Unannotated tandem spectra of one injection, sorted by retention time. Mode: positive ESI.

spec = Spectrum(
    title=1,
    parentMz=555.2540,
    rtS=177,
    peak_list=[(103.001, 79), (137.055, 82), (140.049, 115), (145.065, 82), (181.048, 999), (182.049, 130), (193.066, 160), (199.056, 79), (207.104, 94), (215.081, 79), (221.088, 85), (251.054, 85), (267.154, 203), (278.137, 82), (301.095, 79), (309.164, 218), (310.166, 100), (325.085, 88), (343.100, 539), (344.103, 154), (345.117, 97), (358.136, 106), (404.171, 124), (499.275, 130), (537.266, 160), (541.177, 79), (552.324, 173), (553.326, 112)]
)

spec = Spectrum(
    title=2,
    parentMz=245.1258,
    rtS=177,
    peak_list=[(97.100, 176), (98.101, 46), (107.084, 191), (109.100, 68), (125.095, 999), (126.097, 167), (135.080, 74), (136.086, 51), (137.093, 47), (143.104, 105), (153.089, 70), (167.108, 46), (171.100, 963), (172.105, 202), (174.090, 44), (184.171, 53), (189.111, 578), (190.115, 142), (192.092, 44), (201.077, 56), (207.107, 47), (209.152, 65), (219.089, 83), (226.812, 44), (227.125, 555), (228.128, 132), (229.137, 44), (237.099, 88)]
)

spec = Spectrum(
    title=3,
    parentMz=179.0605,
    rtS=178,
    peak_list=[(90.037, 73), (91.057, 65), (105.070, 157), (107.047, 353), (107.069, 573), (108.052, 68), (116.960, 136), (118.041, 174), (119.048, 269), (133.063, 255), (135.042, 149), (135.078, 76), (136.050, 65), (147.042, 999), (148.046, 136), (151.072, 190), (161.058, 885), (162.063, 179), (163.027, 103), (163.062, 68), (163.084, 68), (163.133, 641), (164.111, 73), (164.133, 206), (165.052, 73), (169.058, 73), (177.006, 76), (177.090, 109)]
)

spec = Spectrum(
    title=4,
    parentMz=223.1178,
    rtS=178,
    peak_list=[(97.969, 321), (99.005, 296), (99.043, 469), (111.081, 284), (121.100, 247), (131.034, 345), (133.097, 308), (137.098, 321), (143.101, 284), (151.071, 321), (155.055, 345), (157.047, 308), (158.997, 284), (160.075, 851), (163.132, 481), (170.060, 259), (188.068, 358), (189.122, 296), (200.105, 296), (201.077, 370), (202.081, 247), (204.110, 284), (205.118, 259), (206.077, 271), (207.138, 592), (214.122, 999), (220.096, 518), (221.140, 308)]
)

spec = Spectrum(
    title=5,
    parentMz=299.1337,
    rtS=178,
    peak_list=[(91.056, 181), (97.062, 77), (99.042, 133), (101.059, 83), (103.037, 92), (103.075, 119), (105.032, 133), (105.068, 142), (107.085, 288), (111.043, 329), (112.045, 65), (114.981, 71), (121.065, 71), (125.090, 68), (129.052, 341), (133.088, 74), (135.078, 999), (136.083, 196), (147.064, 320), (165.076, 222), (169.084, 71), (177.085, 80), (219.064, 68), (263.071, 98), (277.100, 127), (279.050, 68), (282.107, 68), (297.180, 74)]
)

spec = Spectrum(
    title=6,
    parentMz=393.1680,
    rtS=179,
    peak_list=[(99.043, 311), (112.986, 391), (131.032, 284), (136.068, 351), (137.053, 270), (149.023, 581), (155.073, 270), (163.147, 297), (167.084, 270), (168.039, 405), (173.058, 378), (177.096, 297), (178.031, 351), (180.095, 351), (183.096, 311), (185.115, 851), (209.076, 999), (209.116, 270), (219.050, 297), (225.076, 338), (235.060, 351), (237.098, 270), (247.079, 581), (251.040, 284), (252.045, 311), (263.097, 284), (264.132, 270), (318.369, 284)]
)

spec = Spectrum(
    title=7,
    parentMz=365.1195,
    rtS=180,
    peak_list=[(121.102, 162), (127.075, 142), (129.071, 162), (136.050, 412), (137.054, 162), (137.130, 135), (143.107, 284), (148.049, 203), (167.070, 169), (186.116, 162), (199.018, 149), (202.053, 142), (210.115, 149), (211.097, 155), (217.086, 189), (218.127, 466), (223.079, 155), (236.138, 999), (264.095, 162), (289.008, 142), (290.131, 155), (291.080, 155), (321.089, 182), (321.114, 142), (332.065, 162), (337.127, 155), (349.201, 169), (351.152, 149)]
)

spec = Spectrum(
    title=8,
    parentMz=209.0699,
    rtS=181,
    peak_list=[(103.053, 60), (106.039, 47), (117.032, 44), (119.045, 57), (121.063, 144), (131.046, 120), (133.024, 57), (134.035, 40), (145.026, 165), (147.041, 87), (149.058, 286), (153.051, 56), (177.053, 999), (178.057, 84), (181.084, 108), (191.068, 493), (192.072, 62), (194.053, 90)]
)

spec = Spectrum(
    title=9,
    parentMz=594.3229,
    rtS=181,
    peak_list=[(99.025, 83), (101.040, 110), (103.019, 309), (145.064, 87), (147.045, 348), (148.048, 79), (167.071, 92), (173.057, 118), (189.093, 85), (191.073, 401), (205.085, 354), (217.085, 100), (235.096, 366), (236.103, 81), (265.104, 482), (279.122, 240), (307.150, 128), (323.147, 92), (337.101, 79), (366.128, 114), (367.186, 98), (383.146, 118), (401.157, 110), (499.251, 132), (500.253, 100), (541.299, 999), (542.305, 289), (543.298, 128)]
)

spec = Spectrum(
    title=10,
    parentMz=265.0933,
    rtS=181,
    peak_list=[(102.045, 119), (115.053, 278), (116.059, 80), (117.067, 101), (127.051, 64), (128.061, 114), (130.039, 67), (145.063, 168), (147.040, 157), (147.080, 64), (155.059, 70), (156.055, 203), (160.054, 80), (173.057, 770), (174.062, 67), (190.061, 492), (191.069, 62), (191.104, 62), (203.067, 147), (205.084, 999), (206.089, 172), (207.137, 75), (209.116, 309), (217.084, 482), (231.131, 67), (235.090, 60), (236.094, 60), (249.145, 64)]
)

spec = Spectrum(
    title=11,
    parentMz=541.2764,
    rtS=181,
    peak_list=[(101.039, 132), (103.019, 241), (127.035, 92), (142.003, 92), (145.065, 197), (147.046, 999), (148.047, 265), (149.045, 96), (161.056, 92), (167.123, 92), (181.046, 96), (189.092, 413), (191.070, 582), (233.119, 285), (235.098, 369), (236.097, 136), (252.121, 96), (291.116, 148), (297.056, 88), (307.136, 173), (309.187, 92), (313.137, 88), (467.141, 100), (507.493, 92), (523.148, 96), (529.708, 92), (539.148, 136), (539.274, 100)]
)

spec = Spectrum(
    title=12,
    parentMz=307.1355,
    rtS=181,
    peak_list=[(97.062, 301), (105.031, 289), (111.046, 337), (119.046, 373), (129.020, 301), (131.077, 313), (146.069, 289), (151.076, 337), (161.021, 289), (168.057, 289), (192.994, 325), (193.041, 277), (205.082, 301), (215.107, 277), (219.135, 277), (227.139, 277), (228.068, 301), (239.107, 277), (252.157, 277), (253.021, 289), (265.136, 289), (273.038, 325), (273.149, 277), (289.138, 337), (291.185, 301), (299.132, 734), (305.096, 277), (305.132, 999)]
)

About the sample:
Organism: Homo sapiens
Acquired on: maXis
This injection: material: skin swab
Dataset: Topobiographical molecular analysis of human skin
